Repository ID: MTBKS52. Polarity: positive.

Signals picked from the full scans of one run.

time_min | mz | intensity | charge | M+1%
0.63 | 163.942 | 1.2e1 | - | -
0.64 | 142.969 | 1.5e1 | - | -
0.68 | 146.170 | 4.5e1 | - | -
0.69 | 102.024 | 1.3e1 | - | -
0.70 | 555.861 | 4.9e1 | - | -
0.70 | 524.909 | 4.8e1 | - | -
0.70 | 475.784 | 4.6e1 | - | -
0.70 | 416.868 | 4.3e1 | - | -
0.70 | 300.906 | 4.2e1 | - | -
0.70 | 123.045 | 3.6e1 | - | -
0.70 | 586.816 | 3.5e1 | - | -
0.70 | 481.862 | 3.2e1 | - | -
0.70 | 133.003 | 3.0e1 | - | -
0.70 | 496.918 | 2.9e1 | - | -
0.70 | 149.962 | 2.7e1 | - | -
0.70 | 756.849 | 2.7e1 | - | -
0.70 | 115.992 | 2.5e1 | - | -
0.70 | 675.802 | 2.3e1 | - | -
0.70 | 497.910 | 1.9e1 | - | -
0.70 | 151.957 | 1.9e1 | - | -
0.70 | 584.901 | 1.9e1 | - | -
0.70 | 186.969 | 1.8e1 | - | -
0.70 | 568.851 | 1.4e1 | - | -
0.71 | 330.859 | 4.9e1 | - | -
0.71 | 100.027 | 4.8e1 | - | -
0.71 | 644.849 | 4.5e1 | - | -
0.71 | 412.928 | 4.2e1 | - | -
0.71 | 526.908 | 3.9e1 | - | -
0.71 | 105.008 | 3.1e1 | - | -
0.71 | 443.874 | 3.0e1 | - | -
0.71 | 731.750 | 2.9e1 | - | -
0.71 | 145.943 | 2.8e1 | - | -
0.71 | 757.839 | 2.5e1 | - | -
0.71 | 611.895 | 2.5e1 | - | -
0.71 | 758.819 | 2.0e1 | - | -
0.71 | 328.904 | 1.9e1 | - | -
0.71 | 265.936 | 1.8e1 | - | -
0.71 | 265.023 | 9.1e0 | - | -
0.72 | 441.882 | 5.1e1 | - | -
0.72 | 130.023 | 3.0e1 | - | -
0.72 | 263.939 | 2.9e1 | - | -
0.72 | 116.989 | 2.7e1 | - | -
0.72 | 153.035 | 2.1e1 | - | -
0.72 | 399.830 | 2.0e1 | - | -
0.72 | 329.901 | 2.0e1 | - | -
0.72 | 245.872 | 1.9e1 | - | -
0.72 | 156.016 | 1.7e1 | - | -
0.72 | 531.859 | 1.1e1 | - | -
0.73 | 117.949 | 4.5e1 | - | -
0.73 | 222.913 | 2.8e1 | - | -
0.73 | 452.901 | 1.9e1 | - | -
0.73 | 733.749 | 1.8e1 | - | -
0.73 | 712.796 | 1.5e1 | - | -
0.74 | 105.965 | 1.0e1 | - | -
0.77 | 1452.320 | 5.1e1 | - | -
0.78 | 210.892 | 4.6e1 | - | -
0.78 | 1165.461 | 4.2e1 | - | -
0.79 | 1292.394 | 4.9e1 | - | -
0.79 | 1175.430 | 4.7e1 | - | -
0.79 | 1254.389 | 4.3e1 | - | -
0.79 | 1425.318 | 3.5e1 | - | -
0.79 | 1209.428 | 4.2e1 | - | -
0.79 | 1428.320 | 3.9e1 | - | -
0.80 | 872.566 | 4.4e1 | - | -
0.83 | 116.038 | 2.4e1 | - | -
0.85 | 223.981 | 2.8e1 | - | -
0.85 | 706.735 | 1.3e1 | - | -
0.85 | 131.057 | 4.9e1 | - | -
0.85 | 298.996 | 3.6e1 | - | -
0.86 | 483.972 | 2.1e1 | - | -
0.88 | 118.089 | 3.7e1 | - | -
0.89 | 591.047 | 2.2e1 | - | -
0.90 | 513.122 | 2.5e1 | - | -
0.90 | 130.972 | 1.2e1 | - | -
0.90 | 166.917 | 1.8e1 | - | -
0.91 | 265.022 | 3.9e1 | - | -
0.93 | 1579.989 | 3.9e1 | - | -
0.93 | 1569.493 | 3.8e1 | - | -
0.93 | 462.191 | 3.1e1 | - | -
0.93 | 504.206 | 2.3e1 | - | -
0.94 | 432.181 | 4.8e1 | - | -
0.94 | 1189.432 | 4.5e1 | - | -
0.94 | 279.050 | 4.3e1 | - | -
0.94 | 677.187 | 4.2e1 | - | -
0.94 | 223.065 | 3.7e1 | - | -
0.94 | 115.040 | 2.8e1 | - | -
0.94 | 1551.500 | 2.8e1 | - | -
0.94 | 1127.359 | 1.7e1 | - | -
0.94 | 106.051 | 1.5e1 | - | -
0.95 | 900.215 | 4.5e1 | - | -
0.95 | 690.194 | 4.5e1 | - | -
0.95 | 1054.823 | 3.9e1 | 2 | 69
0.95 | 360.153 | 3.5e1 | - | -
0.95 | 112.053 | 3.2e1 | - | -
0.95 | 867.785 | 2.5e1 | - | -
0.95 | 542.134 | 2.4e1 | - | -
0.95 | 713.702 | 1.7e1 | - | -
0.96 | 514.130 | 5.2e1 | - | -
0.96 | 1750.065 | 4.4e1 | - | -
0.96 | 134.050 | 4.4e1 | - | -
0.96 | 152.057 | 3.0e1 | - | -
0.96 | 337.090 | 2.6e1 | - | -
0.96 | 261.041 | 5.2e1 | - | -
0.96 | 448.172 | 4.4e1 | - | -
0.96 | 414.049 | 3.7e1 | - | -
0.96 | 525.665 | 2.8e1 | - | -
0.96 | 1407.928 | 2.7e1 | - | -
0.96 | 477.172 | 2.5e1 | - | -
0.97 | 776.121 | 4.5e1 | - | -
0.97 | 777.142 | 3.4e1 | - | -
0.97 | 775.152 | 2.9e1 | - | -
0.97 | 354.110 | 2.4e1 | - | -
0.97 | 486.040 | 2.4e1 | - | -
0.97 | 577.101 | 2.2e1 | - | -
0.98 | 797.136 | 4.6e1 | - | -
0.98 | 1141.257 | 2.2e1 | - | -
0.98 | 1544.386 | 1.9e1 | - | -
0.99 | 837.137 | 5.1e1 | - | -
1.00 | 874.097 | 2.9e1 | - | -
1.00 | 448.178 | 1.9e1 | - | -
1.00 | 219.026 | 1.6e1 | - | -
1.01 | 397.049 | 2.7e1 | - | -
1.01 | 530.060 | 1.6e1 | - | -
1.02 | 210.948 | 1.8e1 | - | -
1.02 | 233.983 | 1.1e1 | - | -
1.03 | 531.067 | 3.8e1 | - | -
1.03 | 145.055 | 2.4e1 | - | -
1.04 | 277.974 | 4.4e1 | - | -
1.06 | 553.072 | 1.4e1 | - | -
1.07 | 157.020 | 1.8e1 | - | -
1.07 | 363.001 | 2.0e1 | - | -
1.07 | 368.015 | 1.7e1 | - | -
1.08 | 115.039 | 1.5e1 | - | -
1.08 | 219.036 | 1.1e1 | - | -
1.08 | 152.058 | 1.0e1 | - | -
1.08 | 120.070 | 9.1e0 | - | -
1.09 | 322.092 | 2.2e1 | - | -
1.09 | 643.174 | 2.0e1 | - | -
1.09 | 365.007 | 1.2e1 | - | -
1.10 | 275.994 | 3.2e1 | - | -
1.10 | 231.975 | 2.1e1 | - | -
1.11 | 368.008 | 2.0e1 | - | -
1.11 | 134.050 | 1.7e1 | - | -
1.12 | 322.977 | 4.3e1 | - | -
1.12 | 321.964 | 3.7e1 | - | -
1.12 | 324.984 | 2.1e1 | - | -
1.12 | 307.018 | 1.0e1 | - | -
1.12 | 530.051 | 1.3e1 | - | -
1.12 | 322.594 | 1.1e1 | - | -
1.13 | 325.047 | 3.0e1 | - | -
1.13 | 361.996 | 2.5e1 | - | -
1.15 | 115.043 | 1.5e1 | - | -
1.16 | 145.052 | 1.0e1 | - | -
1.18 | 495.027 | 1.5e1 | - | -
1.19 | 113.966 | 2.3e1 | - | -
1.20 | 143.967 | 1.0e1 | - | -
1.21 | 306.006 | 1.5e1 | - | -
1.22 | 158.964 | 2.3e1 | - | -
1.22 | 219.105 | 1.0e1 | - | -
1.23 | 128.954 | 2.5e1 | - | -
1.23 | 130.972 | 1.8e1 | - | -
1.23 | 365.109 | 1.5e1 | - | -
1.23 | 460.200 | 1.1e1 | - | -
1.23 | 247.043 | 1.4e1 | - | -
1.24 | 242.996 | 2.9e1 | - | -
1.24 | 433.033 | 1.2e1 | - | -
1.24 | 245.116 | 1.0e1 | - | -
1.25 | 277.025 | 2.0e1 | - | -
1.25 | 127.039 | 1.8e1 | - | -
1.25 | 189.040 | 1.0e1 | - | -
1.26 | 275.993 | 2.7e1 | - | -
1.26 | 114.974 | 9.1e0 | - | -
1.27 | 152.062 | 4.2e1 | - | -
1.30 | 136.066 | 3.7e1 | - | -
1.30 | 130.093 | 2.1e1 | - | -
1.30 | 101.026 | 1.8e1 | - | -
1.30 | 145.968 | 1.6e1 | - | -
1.30 | 244.001 | 1.2e1 | - | -
1.30 | 109.033 | 9.1e0 | - | -
1.31 | 136.062 | 2.8e1 | - | -
1.31 | 279.032 | 1.0e1 | - | -
1.32 | 143.036 | 1.9e1 | - | -
1.34 | 185.013 | 3.6e1 | - | -
1.34 | 147.076 | 9.1e0 | - | -
1.35 | 143.966 | 1.1e1 | - | -
1.36 | 141.962 | 3.6e1 | - | -
1.36 | 130.970 | 2.4e1 | - | -
1.36 | 113.968 | 2.2e1 | - | -
1.37 | 229.158 | 1.1e1 | - | -
1.37 | 350.952 | 1.0e1 | - | -
1.37 | 247.048 | 9.1e0 | - | -
1.39 | 303.974 | 1.7e1 | - | -
1.39 | 131.038 | 1.2e1 | - | -
1.39 | 358.966 | 1.1e1 | - | -
1.40 | 127.044 | 1.4e1 | - | -
1.40 | 246.987 | 3.0e1 | - | -
1.40 | 433.967 | 2.2e1 | - | -
1.40 | 448.976 | 1.0e1 | - | -
1.41 | 435.958 | 4.4e1 | - | -
1.41 | 117.936 | 9.5e0 | - | -
1.42 | 401.957 | 4.4e1 | - | -
1.42 | 123.057 | 2.7e1 | - | -
1.42 | 268.971 | 1.8e1 | - | -
1.42 | 127.040 | 1.2e1 | - | -
1.43 | 104.055 | 4.5e1 | - | -
1.43 | 175.028 | 4.1e1 | - | -
1.43 | 191.026 | 2.4e1 | - | -
1.43 | 271.976 | 1.7e1 | - | -
1.44 | 104.110 | 2.0e1 | - | -
1.45 | 432.973 | 2.5e1 | - | -
1.45 | 413.959 | 1.3e1 | - | -
1.45 | 419.959 | 3.8e1 | - | -
1.45 | 345.974 | 1.2e1 | - | -
1.47 | 143.961 | 1.2e1 | - | -
1.48 | 244.992 | 1.6e1 | - | -
1.49 | 227.021 | 4.0e1 | - | -
1.49 | 141.021 | 3.2e1 | - | -
1.49 | 452.988 | 2.3e1 | - | -
1.49 | 435.974 | 1.9e1 | - | -
1.49 | 228.052 | 1.7e1 | - | -
1.49 | 544.081 | 1.3e1 | - | -
1.49 | 115.039 | 1.1e1 | - | -
1.50 | 113.026 | 5.2e1 | - | -
1.50 | 125.027 | 5.0e1 | - | -
1.50 | 143.039 | 4.1e1 | - | -
1.50 | 451.980 | 2.2e1 | - | -
1.51 | 222.065 | 4.9e1 | - | -
1.51 | 143.035 | 3.7e1 | - | -
1.51 | 682.924 | 2.6e1 | - | -
1.51 | 193.039 | 1.8e1 | - | -
1.51 | 215.024 | 3.4e1 | - | -
1.51 | 277.039 | 2.3e1 | - | -
1.51 | 187.111 | 1.7e1 | - | -
1.51 | 589.073 | 1.4e1 | - | -
1.52 | 394.997 | 4.5e1 | - | -
1.52 | 442.985 | 3.3e1 | - | -
1.52 | 175.032 | 3.1e1 | - | -
1.52 | 210.067 | 1.3e1 | - | -
1.53 | 322.088 | 3.2e1 | - | -
1.53 | 391.988 | 2.9e1 | - | -
1.53 | 568.150 | 1.3e1 | - | -
1.54 | 229.160 | 3.4e1 | - | -
1.54 | 335.950 | 2.7e1 | - | -
1.55 | 201.962 | 3.5e1 | - | -
1.55 | 263.961 | 2.8e1 | - | -
1.55 | 202.962 | 1.1e1 | - | -
1.56 | 348.077 | 3.9e1 | - | -
1.56 | 189.045 | 1.6e1 | - | -
1.56 | 175.116 | 1.6e1 | - | -
1.58 | 332.136 | 1.4e1 | - | -
1.58 | 148.072 | 9.1e0 | - | -
1.60 | 128.957 | 3.6e1 | - | -
1.61 | 130.971 | 3.0e1 | - | -
1.62 | 322.588 | 1.1e1 | - | -
1.64 | 143.962 | 2.2e1 | - | -
1.65 | 128.955 | 2.7e1 | - | -
1.67 | 142.968 | 1.1e1 | - | -
1.67 | 215.954 | 9.1e0 | - | -
1.68 | 166.064 | 2.1e1 | - | -
1.71 | 124.050 | 2.3e1 | - | -
1.72 | 305.977 | 1.8e1 | - | -
1.72 | 121.068 | 1.5e1 | - | -
1.72 | 349.961 | 1.1e1 | - | -
1.73 | 127.043 | 2.0e1 | - | -
1.73 | 128.951 | 2.7e1 | - | -
1.73 | 307.083 | 1.8e1 | - | -
1.73 | 114.978 | 1.2e1 | - | -
1.73 | 301.998 | 1.1e1 | - | -
1.74 | 117.939 | 1.5e1 | - | -
1.74 | 143.040 | 1.4e1 | - | -
1.75 | 135.950 | 1.2e1 | - | -
1.77 | 348.073 | 1.0e1 | - | -
1.79 | 148.061 | 1.5e1 | - | -
1.81 | 385.087 | 3.7e1 | - | -
1.81 | 278.574 | 1.5e1 | - | -
1.81 | 290.579 | 1.3e1 | - | -
1.82 | 696.084 | 2.4e1 | - | -
1.82 | 614.156 | 1.9e1 | - | -
1.82 | 515.126 | 1.8e1 | - | -
1.82 | 337.089 | 1.1e1 | - | -
1.82 | 568.133 | 1.1e1 | - | -
1.83 | 538.124 | 2.6e1 | - | -
1.83 | 130.973 | 2.5e1 | - | -
1.83 | 292.024 | 1.4e1 | - | -
1.83 | 158.010 | 1.2e1 | - | -
1.83 | 115.039 | 1.1e1 | - | -
1.84 | 229.159 | 3.7e1 | - | -
1.84 | 114.970 | 1.6e1 | - | -
1.84 | 310.152 | 1.4e1 | - | -
1.84 | 293.034 | 9.1e0 | - | -
1.87 | 539.136 | 1.1e1 | - | -
1.88 | 666.075 | 4.8e1 | - | -
1.88 | 119.052 | 3.0e1 | - | -
1.88 | 148.060 | 1.2e1 | - | -
1.88 | 668.087 | 1.0e1 | - | -
1.89 | 298.569 | 4.1e1 | - | -
1.89 | 275.566 | 4.1e1 | 1 | 15
1.89 | 409.097 | 2.6e1 | - | -
1.89 | 269.569 | 2.0e1 | 2 | 25
1.89 | 381.085 | 1.7e1 | - | -
1.89 | 269.166 | 4.9e1 | - | -
1.89 | 152.062 | 4.7e1 | - | -
1.89 | 189.962 | 4.6e1 | - | -
1.89 | 219.144 | 3.4e1 | - | -
1.89 | 201.999 | 1.3e1 | - | -
1.90 | 213.984 | 3.9e1 | - | -
1.90 | 217.960 | 3.6e1 | - | -
1.92 | 260.167 | 1.8e1 | - | -
1.93 | 189.130 | 1.7e1 | - | -
1.94 | 241.159 | 2.3e1 | - | -
1.94 | 169.016 | 2.5e1 | - | -
1.95 | 143.966 | 1.0e1 | - | -
1.96 | 145.927 | 1.1e1 | - | -
1.98 | 613.169 | 1.6e1 | - | -
1.99 | 121.069 | 2.9e1 | - | -
1.99 | 111.024 | 1.2e1 | - | -
2.00 | 115.967 | 1.0e1 | - | -
2.01 | 143.962 | 1.5e1 | - | -
2.02 | 148.064 | 9.1e0 | - | -
2.03 | 128.952 | 3.5e1 | - | -
2.04 | 158.004 | 1.7e1 | - | -
2.04 | 258.146 | 1.5e1 | - | -
2.05 | 133.105 | 2.4e1 | - | -
2.05 | 193.128 | 1.2e1 | - | -
2.10 | 186.964 | 2.1e1 | - | -
2.10 | 112.962 | 1.3e1 | - | -
2.11 | 117.936 | 9.1e0 | - | -
2.12 | 141.964 | 4.5e1 | 1 | 11
2.13 | 334.165 | 3.0e1 | - | -
2.14 | 275.114 | 1.5e1 | - | -
2.14 | 139.030 | 1.4e1 | - | -
2.16 | 111.023 | 1.4e1 | - | -
2.17 | 158.007 | 2.1e1 | - | -
2.20 | 568.143 | 2.6e1 | - | -
2.20 | 143.963 | 1.2e1 | - | -
2.21 | 308.097 | 9.1e0 | - | -
2.22 | 150.057 | 2.6e1 | - | -
2.22 | 114.973 | 1.2e1 | - | -
2.23 | 145.936 | 1.4e1 | - | -
2.25 | 143.960 | 1.1e1 | - | -
2.26 | 160.083 | 2.2e1 | - | -
2.26 | 307.079 | 1.4e1 | - | -
2.27 | 130.013 | 1.2e1 | - | -
2.28 | 209.049 | 2.0e1 | - | -
2.30 | 186.964 | 3.0e1 | - | -
2.30 | 303.153 | 1.1e1 | - | -
2.30 | 159.976 | 1.1e1 | - | -
2.31 | 538.130 | 2.6e1 | - | -
2.32 | 189.130 | 3.0e1 | - | -
2.33 | 388.227 | 1.3e1 | - | -
2.34 | 283.135 | 2.5e1 | - | -
2.34 | 158.006 | 2.0e1 | - | -
2.34 | 130.009 | 9.1e0 | - | -
2.38 | 271.077 | 1.2e1 | - | -
2.38 | 141.963 | 4.9e1 | - | -
2.38 | 162.025 | 1.4e1 | - | -
2.42 | 305.127 | 2.6e1 | - | -
2.42 | 179.059 | 2.0e1 | - | -
2.42 | 145.932 | 1.7e1 | - | -
2.42 | 159.969 | 1.2e1 | - | -
2.42 | 308.104 | 1.0e1 | - | -
2.44 | 115.965 | 1.2e1 | - | -
2.45 | 247.134 | 3.2e1 | - | -
2.46 | 186.965 | 3.0e1 | - | -
2.48 | 143.966 | 1.1e1 | - | -
2.55 | 103.056 | 1.5e1 | - | -
2.55 | 745.374 | 1.1e1 | - | -
2.55 | 121.088 | 4.9e1 | - | -
2.55 | 115.965 | 9.1e0 | - | -
2.59 | 137.063 | 3.7e1 | - | -
2.59 | 434.163 | 3.6e1 | - | -
2.60 | 338.108 | 2.1e1 | - | -
2.60 | 114.972 | 1.4e1 | - | -
2.60 | 145.934 | 1.4e1 | - | -
2.63 | 141.962 | 4.5e1 | - | -
2.65 | 155.037 | 2.7e1 | - | -
2.65 | 132.104 | 9.1e0 | - | -
2.66 | 203.143 | 2.5e1 | - | -
2.66 | 102.016 | 1.1e1 | - | -
2.66 | 128.955 | 4.7e1 | - | -
2.66 | 217.109 | 2.0e1 | - | -
2.67 | 281.157 | 4.4e1 | - | -
2.68 | 111.986 | 9.9e0 | - | -
2.69 | 186.961 | 3.2e1 | - | -
2.70 | 422.161 | 2.1e1 | - | -
2.70 | 112.963 | 1.1e1 | - | -
2.70 | 110.020 | 1.0e1 | - | -
2.71 | 422.171 | 3.3e1 | - | -
2.75 | 159.971 | 1.0e1 | - | -
2.76 | 112.020 | 9.1e0 | - | -
2.79 | 130.011 | 1.2e1 | - | -
2.80 | 158.005 | 2.2e1 | - | -
2.81 | 112.960 | 1.3e1 | - | -
2.81 | 117.944 | 1.0e1 | - | -
2.85 | 233.154 | 5.2e1 | - | -
2.85 | 186.959 | 3.0e1 | - | -
2.85 | 112.963 | 1.1e1 | - | -
2.86 | 102.015 | 1.4e1 | - | -
2.87 | 112.020 | 1.2e1 | - | -
2.88 | 169.983 | 1.1e1 | - | -
